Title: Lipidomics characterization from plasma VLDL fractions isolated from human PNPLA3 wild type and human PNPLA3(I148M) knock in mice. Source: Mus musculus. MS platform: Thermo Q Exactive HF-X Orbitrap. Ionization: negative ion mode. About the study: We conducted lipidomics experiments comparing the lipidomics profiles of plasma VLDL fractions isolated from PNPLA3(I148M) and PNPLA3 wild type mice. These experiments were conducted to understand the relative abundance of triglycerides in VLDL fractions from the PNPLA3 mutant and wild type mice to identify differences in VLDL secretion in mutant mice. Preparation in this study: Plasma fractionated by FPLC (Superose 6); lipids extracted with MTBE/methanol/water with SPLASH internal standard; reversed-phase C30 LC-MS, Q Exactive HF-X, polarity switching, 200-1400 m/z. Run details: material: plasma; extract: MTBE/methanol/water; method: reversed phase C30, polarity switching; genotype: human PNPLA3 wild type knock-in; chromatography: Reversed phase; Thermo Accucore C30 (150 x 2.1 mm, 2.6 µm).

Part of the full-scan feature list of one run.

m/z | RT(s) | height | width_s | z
427.1566 | 1444 | 1.7e5 | 20 | -
525.4521 | 1444 | 1.6e5 | 128 | -
241.0947 | 1444 | 1.5e5 | 15 | -
273.1206 | 1444 | 1.4e5 | 10 | -
262.9897 | 1444 | 1.3e5 | 10 | -
430.9746 | 1444 | 1.1e5 | 16 | -
511.4367 | 1444 | 9.5e4 | 4 | -
472.4078 | 1444 | 2.0e5 | 126 | -
1566.9660 | 1444 | 1.4e5 | 10 | -
264.9346 | 1444 | 1.3e5 | 16 | -
622.6235 | 1444 | 1.3e5 | 10 | -
975.9692 | 1444 | 1.3e5 | 10 | -
544.9680 | 1444 | 1.2e5 | 21 | -
599.5530 | 1444 | 1.2e5 | 8 | -
227.1154 | 1444 | 9.1e4 | 6 | -
285.9676 | 1445 | 1.5e5 | 14 | -
470.9141 | 1445 | 1.1e5 | 8 | -
1099.9784 | 1445 | 9.7e4 | 13 | -
1127.0083 | 1446 | 1.7e5 | 12 | -
244.1068 | 1446 | 1.3e5 | 48 | -
1003.9995 | 1446 | 1.2e5 | 10 | -
265.1480 | 1446 | 1.1e5 | 9 | -
248.8269 | 1447 | 1.3e5 | 13 | -
948.9415 | 1447 | 1.2e5 | 5 | -
959.0016 | 1447 | 1.0e5 | 6 | -
1012.8760 | 1448 | 1.3e5 | 12 | -
344.0912 | 1448 | 1.3e5 | 12 | -
249.1194 | 1448 | 1.2e5 | 13 | -
860.8906 | 1448 | 1.0e5 | 7 | -
485.1625 | 1448 | 1.0e5 | 13 | -
427.1065 | 1448 | 8.6e4 | 8 | -
317.0970 | 1449 | 1.6e5 | 12 | -
508.8942 | 1449 | 1.4e5 | 20 | -
557.8351 | 1449 | 1.3e5 | 7 | -
584.8412 | 1449 | 1.3e5 | 13 | -
361.0825 | 1449 | 9.6e4 | 5 | -
1766.9532 | 1450 | 2.0e5 | 46 | -
586.8386 | 1450 | 1.8e5 | 55 | -
822.8014 | 1450 | 1.3e5 | 24 | -
929.9657 | 1451 | 1.8e5 | 17 | -
556.8716 | 1451 | 1.6e5 | 27 | -
331.1130 | 1451 | 1.5e5 | 15 | -
1154.0367 | 1451 | 1.3e5 | 8 | 1
469.4269 | 1451 | 1.2e5 | 19 | -
269.1402 | 1451 | 1.3e5 | 13 | -
225.8971 | 1451 | 9.1e4 | 8 | -
277.1446 | 1452 | 1.0e5 | 14 | -
581.5549 | 1453 | 1.6e5 | 25 | -
386.1303 | 1453 | 1.5e5 | 11 | -
490.9629 | 1453 | 1.5e5 | 11 | -
201.1132 | 1453 | 1.1e5 | 12 | -
333.9386 | 1453 | 1.1e5 | 8 | -
1265.9834 | 1453 | 1.1e5 | 12 | -
504.8792 | 1453 | 9.3e4 | 8 | -
849.8286 | 1454 | 1.7e5 | 33 | -
456.8981 | 1454 | 1.6e5 | 59 | -
514.9219 | 1454 | 1.5e5 | 73 | -
358.0872 | 1454 | 1.3e5 | 13 | -
375.1641 | 1454 | 1.0e5 | 10 | -
200.9190 | 1454 | 8.6e4 | 13 | -
766.7377 | 1455 | 2.0e5 | 8 | -
444.9736 | 1455 | 1.5e5 | 22 | -
553.4831 | 1455 | 1.1e5 | 6 | -
484.4464 | 1456 | 2.0e5 | 19 | -
915.9509 | 1456 | 2.0e5 | 23 | -
249.1499 | 1456 | 1.7e5 | 48 | -
581.5335 | 1456 | 1.5e5 | 4 | -
838.9493 | 1456 | 1.3e5 | 9 | -
943.9815 | 1456 | 1.1e5 | 15 | -
237.0759 | 1457 | 1.8e5 | 82 | -
428.1018 | 1457 | 1.6e5 | 72 | -
854.9633 | 1457 | 1.3e5 | 16 | -
832.8604 | 1457 | 1.1e5 | 4 | -
394.9763 | 1458 | 1.5e5 | 46 | -
622.6244 | 1458 | 1.5e5 | 11 | -
818.8440 | 1458 | 1.4e5 | 35 | -
260.8527 | 1458 | 1.0e5 | 9 | -
578.8706 | 1458 | 1.4e5 | 6 | -
384.0842 | 1458 | 1.3e5 | 6 | -
511.4363 | 1458 | 1.3e5 | 6 | -
494.9707 | 1458 | 1.2e5 | 9 | -
469.9141 | 1458 | 1.0e5 | 3 | -
1029.8747 | 1459 | 2.2e5 | 19 | -
848.8530 | 1459 | 1.0e5 | 19 | -
581.5550 | 1460 | 1.5e5 | 3 | -
650.6552 | 1460 | 1.3e5 | 6 | -
548.8835 | 1460 | 1.3e5 | 10 | -
875.8814 | 1461 | 1.8e5 | 15 | -
557.8343 | 1461 | 1.6e5 | 8 | -
526.4746 | 1461 | 1.2e5 | 15 | -
1069.9446 | 1461 | 1.2e5 | 7 | -
371.9016 | 1461 | 1.1e5 | 11 | -
341.1586 | 1461 | 9.9e4 | 9 | -
850.8304 | 1462 | 1.6e5 | 26 | -
636.6396 | 1462 | 1.5e5 | 11 | -
581.5133 | 1462 | 1.4e5 | 9 | -
542.8561 | 1462 | 1.4e5 | 13 | -
246.9777 | 1462 | 1.3e5 | 13 | -
371.1691 | 1462 | 1.3e5 | 36 | -
430.9750 | 1462 | 1.1e5 | 11 | -
544.9673 | 1462 | 9.4e4 | 4 | -
456.4149 | 1462 | 9.1e4 | 10 | -
781.7558 | 1463 | 2.4e5 | 82 | -
727.6492 | 1463 | 1.5e5 | 5 | -
594.9647 | 1463 | 1.3e5 | 6 | -
588.8360 | 1463 | 1.2e5 | 10 | -
345.2641 | 1463 | 1.1e5 | 8 | -
472.9115 | 1463 | 1.1e5 | 11 | -
213.0557 | 1463 | 1.0e5 | 10 | -
708.6977 | 1465 | 1.6e5 | 43 | -
901.9348 | 1465 | 1.5e5 | 12 | -
494.8532 | 1465 | 1.4e5 | 10 | -
248.8270 | 1465 | 1.3e5 | 39 | -
215.1651 | 1465 | 1.1e5 | 5 | -
530.9349 | 1465 | 1.0e5 | 10 | -
511.4371 | 1465 | 9.2e4 | 10 | -
737.5817 | 1465 | 1.8e5 | 43 | -
512.4776 | 1465 | 1.4e5 | 24 | -
976.9730 | 1465 | 1.3e5 | 7 | -
399.9602 | 1465 | 1.3e5 | 21 | -
380.9777 | 1465 | 1.2e5 | 5 | -
508.8682 | 1465 | 1.1e5 | 5 | -
247.7946 | 1465 | 1.0e5 | 10 | -
303.9141 | 1465 | 9.4e4 | 10 | -
1127.0093 | 1466 | 1.4e5 | 13 | -
975.9700 | 1466 | 1.3e5 | 6 | -
239.1294 | 1466 | 9.1e4 | 12 | -
507.2081 | 1467 | 2.5e5 | 39 | -
744.5995 | 1467 | 1.6e5 | 51 | -
216.8627 | 1467 | 8.5e4 | 5 | -
757.6486 | 1468 | 1.5e5 | 37 | -
693.6797 | 1468 | 1.4e5 | 9 | -
944.9843 | 1469 | 1.6e5 | 14 | -
893.8812 | 1469 | 1.3e5 | 8 | -
426.4045 | 1469 | 1.2e5 | 22 | -
201.1131 | 1469 | 1.2e5 | 25 | -
301.5259 | 1469 | 1.2e5 | 48 | -
903.9135 | 1469 | 1.1e5 | 9 | -
542.8555 | 1469 | 1.0e5 | 6 | -
794.7695 | 1470 | 1.7e5 | 23 | -
915.9522 | 1470 | 1.3e5 | 5 | -
588.8357 | 1471 | 1.5e5 | 26 | -
773.6434 | 1471 | 1.3e5 | 10 | -
249.1185 | 1471 | 1.3e5 | 15 | -
375.0985 | 1471 | 1.3e5 | 16 | -
264.9345 | 1471 | 1.2e5 | 14 | -
401.3259 | 1471 | 1.1e5 | 7 | -
876.8852 | 1471 | 1.1e5 | 6 | -
200.9189 | 1471 | 9.7e4 | 6 | -
492.8567 | 1472 | 1.9e5 | 21 | -
232.9319 | 1472 | 1.6e5 | 42 | -
386.1304 | 1472 | 1.2e5 | 10 | -
315.1430 | 1472 | 1.2e5 | 13 | -
522.9108 | 1472 | 1.1e5 | 17 | -
490.9629 | 1472 | 9.5e4 | 7 | -
821.7972 | 1472 | 2.3e5 | 13 | -
510.4980 | 1472 | 2.1e5 | 67 | -
288.1403 | 1472 | 1.4e5 | 21 | -
315.0824 | 1472 | 1.1e5 | 10 | -
286.1162 | 1472 | 9.5e4 | 13 | -
215.1282 | 1472 | 9.3e4 | 7 | -
887.9187 | 1473 | 1.8e5 | 24 | -
1069.9436 | 1473 | 1.6e5 | 9 | -
262.9897 | 1473 | 1.3e5 | 43 | -
1004.0028 | 1473 | 1.1e5 | 5 | -
715.6149 | 1473 | 1.1e5 | 12 | -
362.8763 | 1474 | 1.2e5 | 12 | -
218.0781 | 1475 | 1.8e5 | 48 | -
763.6060 | 1475 | 1.3e5 | 20 | -
943.9816 | 1476 | 1.6e5 | 10 | -
466.9451 | 1476 | 1.6e5 | 34 | -
837.8185 | 1476 | 1.4e5 | 19 | -
490.8591 | 1476 | 1.3e5 | 7 | -
790.8126 | 1476 | 1.2e5 | 18 | -
986.0296 | 1476 | 1.2e5 | 7 | -
216.8627 | 1476 | 9.8e4 | 12 | -
710.6776 | 1477 | 2.3e5 | 97 | -
888.9230 | 1477 | 1.7e5 | 3 | -
664.6709 | 1477 | 1.4e5 | 10 | -
854.9628 | 1477 | 1.2e5 | 10 | -
341.1586 | 1477 | 1.1e5 | 11 | -
957.9990 | 1477 | 1.1e5 | 12 | -
371.9018 | 1477 | 1.0e5 | 10 | -
250.1598 | 1478 | 1.4e5 | 12 | -
249.0099 | 1478 | 2.0e5 | 11 | -
594.5923 | 1478 | 1.7e5 | 59 | -
512.4773 | 1478 | 1.6e5 | 12 | -
506.8731 | 1478 | 1.3e5 | 49 | -
865.8496 | 1478 | 1.3e5 | 22 | -
369.3384 | 1478 | 1.1e5 | 7 | -
230.0417 | 1478 | 1.0e5 | 10 | -
242.1765 | 1479 | 2.4e5 | 82 | -
793.7653 | 1479 | 2.4e5 | 209 | -
287.0697 | 1479 | 1.5e5 | 40 | -
1012.8754 | 1479 | 1.3e5 | 8 | -
215.1283 | 1479 | 1.2e5 | 8 | -
247.7954 | 1479 | 1.2e5 | 10 | -
444.9739 | 1479 | 1.1e5 | 15 | -
578.8700 | 1479 | 1.1e5 | 10 | -
508.8938 | 1479 | 1.0e5 | 12 | -
202.9287 | 1480 | 2.1e5 | 46 | -
719.5881 | 1480 | 2.0e5 | 60 | -
873.9029 | 1480 | 1.5e5 | 73 | -
542.8554 | 1480 | 1.5e5 | 6 | -
430.9742 | 1480 | 1.2e5 | 9 | -
310.9313 | 1480 | 1.2e5 | 30 | -
384.0839 | 1480 | 1.1e5 | 15 | -
497.4403 | 1481 | 1.7e5 | 80 | -
386.1304 | 1481 | 1.4e5 | 15 | -
678.6862 | 1481 | 1.3e5 | 15 | -
972.0112 | 1481 | 1.2e5 | 3 | -
494.9709 | 1481 | 1.2e5 | 5 | -
848.8547 | 1481 | 1.1e5 | 10 | -
814.6030 | 1482 | 3.2e5 | 64 | -
367.9073 | 1482 | 1.6e5 | 49 | -
706.7183 | 1482 | 1.3e5 | 16 | -
508.8685 | 1482 | 1.3e5 | 9 | -
539.4682 | 1482 | 1.1e5 | 25 | -
361.1486 | 1482 | 1.0e5 | 12 | -
761.6066 | 1482 | 1.0e5 | 9 | -
373.2951 | 1482 | 9.8e4 | 8 | -
821.7973 | 1483 | 1.7e5 | 22 | -
443.3733 | 1483 | 1.6e5 | 35 | -
581.5550 | 1483 | 1.5e5 | 23 | -
457.1676 | 1483 | 1.0e5 | 6 | -
441.3958 | 1484 | 1.3e5 | 9 | -
313.1639 | 1484 | 1.1e5 | 9 | -
224.8782 | 1485 | 2.5e5 | 16 | -
497.4212 | 1485 | 1.6e5 | 77 | -
875.8810 | 1485 | 1.4e5 | 16 | -
877.8588 | 1485 | 1.7e5 | 9 | -
229.0375 | 1485 | 1.3e5 | 6 | -
544.9677 | 1485 | 1.3e5 | 10 | -
901.9346 | 1486 | 1.6e5 | 23 | -
846.8759 | 1486 | 1.3e5 | 6 | -
860.8907 | 1486 | 1.2e5 | 4 | -
820.8235 | 1486 | 1.2e5 | 17 | -
490.9632 | 1486 | 1.2e5 | 10 | -
229.9374 | 1486 | 1.1e5 | 7 | -
511.4365 | 1486 | 8.6e4 | 13 | -
327.0927 | 1486 | 8.5e4 | 6 | -
975.9695 | 1487 | 1.9e5 | 12 | -
1154.0376 | 1487 | 1.6e5 | 29 | -
399.9603 | 1487 | 1.0e5 | 9 | -
331.1131 | 1487 | 9.6e4 | 12 | -
458.8951 | 1488 | 1.7e5 | 70 | -
972.0131 | 1488 | 1.5e5 | 20 | -
280.0901 | 1488 | 1.4e5 | 16 | -
229.9160 | 1488 | 1.4e5 | 51 | -
794.6331 | 1488 | 1.1e5 | 8 | -
1865.9427 | 1489 | 2.3e5 | 64 | -
837.8182 | 1489 | 1.9e5 | 20 | -
317.0970 | 1489 | 1.7e5 | 65 | -
273.1207 | 1489 | 1.6e5 | 37 | -
384.9492 | 1489 | 1.4e5 | 52 | -
224.8826 | 1490 | 2.5e5 | 32 | -
915.9502 | 1490 | 1.9e5 | 21 | 1
727.6504 | 1490 | 1.5e5 | 37 | -
608.6085 | 1490 | 1.5e5 | 19 | -
504.8767 | 1490 | 1.4e5 | 17 | -
715.6143 | 1490 | 1.3e5 | 12 | -
1014.0605 | 1490 | 1.3e5 | 12 | -
371.9021 | 1490 | 9.9e4 | 10 | -
738.7064 | 1491 | 2.2e5 | 36 | -
247.0942 | 1491 | 1.5e5 | 33 | -
285.9676 | 1491 | 1.3e5 | 12 | -
429.3574 | 1491 | 2.0e5 | 184 | -
1126.0056 | 1491 | 1.8e5 | 80 | -
484.4465 | 1491 | 1.6e5 | 14 | -
792.7915 | 1491 | 1.6e5 | 54 | -
260.8527 | 1491 | 1.1e5 | 8 | -
1011.8729 | 1492 | 2.3e5 | 30 | -
241.0946 | 1492 | 1.5e5 | 32 | -
905.8914 | 1492 | 1.4e5 | 7 | -
385.1347 | 1492 | 1.4e5 | 18 | -
244.1068 | 1492 | 1.2e5 | 10 | -
586.8384 | 1493 | 2.0e5 | 42 | -
748.7646 | 1493 | 1.9e5 | 17 | -
757.6478 | 1493 | 1.4e5 | 18 | -
300.9760 | 1493 | 1.3e5 | 17 | -
313.0468 | 1493 | 1.2e5 | 18 | -
236.1056 | 1494 | 2.3e5 | 80 | -
524.5137 | 1494 | 1.8e5 | 102 | -
1127.0085 | 1494 | 1.7e5 | 15 | -
656.9492 | 1494 | 1.6e5 | 26 | -
544.9671 | 1494 | 1.3e5 | 6 | -
250.9807 | 1494 | 1.3e5 | 17 | -
510.8828 | 1494 | 1.3e5 | 15 | -
522.9110 | 1494 | 1.3e5 | 36 | -
215.1282 | 1494 | 1.0e5 | 10 | -
919.9066 | 1495 | 3.1e5 | 48 | -
540.5092 | 1495 | 2.0e5 | 58 | -
248.7307 | 1495 | 2.0e5 | 14 | -
556.8717 | 1495 | 1.7e5 | 9 | -
710.6484 | 1495 | 1.7e5 | 26 | -
581.5547 | 1495 | 1.4e5 | 8 | -
412.3884 | 1495 | 1.2e5 | 9 | -
957.9957 | 1496 | 1.2e5 | 8 | -
204.9699 | 1496 | 1.1e5 | 12 | -
578.8703 | 1496 | 1.1e5 | 10 | -
1012.8743 | 1497 | 1.4e5 | 15 | -
466.9448 | 1497 | 1.2e5 | 17 | -
637.6178 | 1497 | 1.2e5 | 8 | -
497.4593 | 1497 | 1.1e5 | 8 | -
501.4414 | 1498 | 2.7e5 | 24 | -
845.8710 | 1498 | 2.1e5 | 30 | -
1097.9748 | 1498 | 2.0e5 | 68 | -
246.9776 | 1498 | 1.3e5 | 27 | -
494.8534 | 1498 | 1.1e5 | 12 | -
727.6014 | 1498 | 2.1e5 | 46 | -
1029.8747 | 1498 | 1.8e5 | 40 | -
506.8723 | 1498 | 1.7e5 | 23 | -
512.4779 | 1498 | 1.7e5 | 29 | -
530.9345 | 1498 | 1.3e5 | 9 | -
236.9300 | 1498 | 1.3e5 | 19 | -
224.8807 | 1499 | 2.7e5 | 18 | -
492.8564 | 1499 | 1.6e5 | 28 | -
1566.9678 | 1500 | 1.5e5 | 10 | -
527.4446 | 1500 | 1.4e5 | 19 | -
401.3264 | 1500 | 8.1e4 | 11 | -
892.8789 | 1501 | 3.2e5 | 134 | -
743.5963 | 1501 | 3.1e5 | 210 | -
1098.9774 | 1501 | 1.7e5 | 44 | 1
929.9654 | 1501 | 1.5e5 | 18 | -
622.6239 | 1501 | 1.3e5 | 26 | -
303.9142 | 1501 | 1.2e5 | 29 | -
314.1093 | 1501 | 1.2e5 | 10 | -
257.1254 | 1501 | 1.2e5 | 36 | -
472.9117 | 1501 | 1.2e5 | 28 | -
916.9525 | 1501 | 9.7e4 | 6 | -
230.0976 | 1502 | 1.8e5 | 77 | -
1070.9467 | 1502 | 1.4e5 | 9 | -
553.4826 | 1502 | 1.3e5 | 18 | -
327.0932 | 1502 | 1.2e5 | 8 | -
846.8748 | 1502 | 1.2e5 | 19 | -
358.0873 | 1502 | 1.1e5 | 8 | -
1183.0711 | 1502 | 1.0e5 | 11 | -
762.7806 | 1503 | 1.6e5 | 30 | -
472.9364 | 1503 | 1.5e5 | 56 | -
362.8762 | 1503 | 1.5e5 | 14 | -
748.6202 | 1503 | 1.2e5 | 26 | -
257.2124 | 1503 | 9.5e4 | 7 | -
540.5094 | 1504 | 1.5e5 | 16 | -
494.9709 | 1504 | 1.4e5 | 8 | -
566.5607 | 1504 | 1.4e5 | 22 | -
976.9722 | 1504 | 1.4e5 | 13 | -
494.8529 | 1504 | 1.2e5 | 11 | -
764.7607 | 1504 | 1.1e5 | 6 | -
467.9484 | 1504 | 1.1e5 | 8 | -
678.6866 | 1504 | 1.1e5 | 4 | -
237.0877 | 1504 | 1.0e5 | 19 | -
317.9659 | 1504 | 1.0e5 | 10 | -
490.9627 | 1504 | 1.3e5 | 21 | -
854.9619 | 1504 | 1.2e5 | 11 | -
683.6472 | 1504 | 8.7e4 | 7 | -
947.9389 | 1505 | 2.6e5 | 7 | -
793.6305 | 1505 | 1.9e5 | 106 | -
496.4831 | 1505 | 1.8e5 | 17 | -
736.7289 | 1505 | 1.4e5 | 26 | -
315.0820 | 1505 | 1.3e5 | 10 | -
893.8810 | 1505 | 1.2e5 | 32 | -
444.9736 | 1505 | 1.2e5 | 14 | -
485.1620 | 1506 | 1.6e5 | 7 | -
859.5894 | 1506 | 1.4e5 | 36 | -
1000.0450 | 1506 | 1.3e5 | 15 | -
915.9506 | 1506 | 1.3e5 | 7 | -
821.7967 | 1507 | 2.2e5 | 14 | -
581.5334 | 1507 | 2.0e5 | 52 | -
1069.9436 | 1507 | 1.7e5 | 21 | -
1154.0373 | 1507 | 1.7e5 | 19 | -
371.1688 | 1507 | 1.2e5 | 22 | -
201.1493 | 1507 | 8.8e4 | 7 | -
280.0902 | 1508 | 1.7e5 | 13 | -
773.6431 | 1508 | 1.5e5 | 5 | -
588.8364 | 1508 | 1.3e5 | 10 | -
427.1569 | 1508 | 1.2e5 | 6 | -
508.8686 | 1508 | 1.1e5 | 13 | -
594.9649 | 1508 | 1.1e5 | 14 | -
636.6392 | 1508 | 9.5e4 | 5 | -
471.9436 | 1508 | 9.1e4 | 11 | -
248.8301 | 1509 | 1.4e5 | 59 | -
508.8941 | 1509 | 1.4e5 | 10 | -
200.9191 | 1509 | 1.3e5 | 22 | -
737.5831 | 1509 | 1.2e5 | 14 | -
526.4746 | 1509 | 9.3e4 | 9 | -
325.1847 | 1510 | 3.0e5 | 21 | -
212.9790 | 1510 | 2.5e5 | 87 | -
1127.0096 | 1510 | 1.9e5 | 10 | -
744.5997 | 1510 | 1.7e5 | 14 | -
426.4042 | 1510 | 1.4e5 | 14 | -
300.0817 | 1510 | 1.3e5 | 48 | -
292.0905 | 1510 | 1.2e5 | 15 | -
230.0416 | 1510 | 1.2e5 | 11 | -
215.1283 | 1510 | 1.1e5 | 9 | -
384.9490 | 1510 | 1.0e5 | 19 | -
294.1796 | 1511 | 1.8e5 | 198 | -
943.9807 | 1511 | 1.8e5 | 11 | -
504.8778 | 1511 | 1.4e5 | 8 | -
484.4465 | 1511 | 1.4e5 | 7 | -
497.4593 | 1511 | 1.4e5 | 17 | -
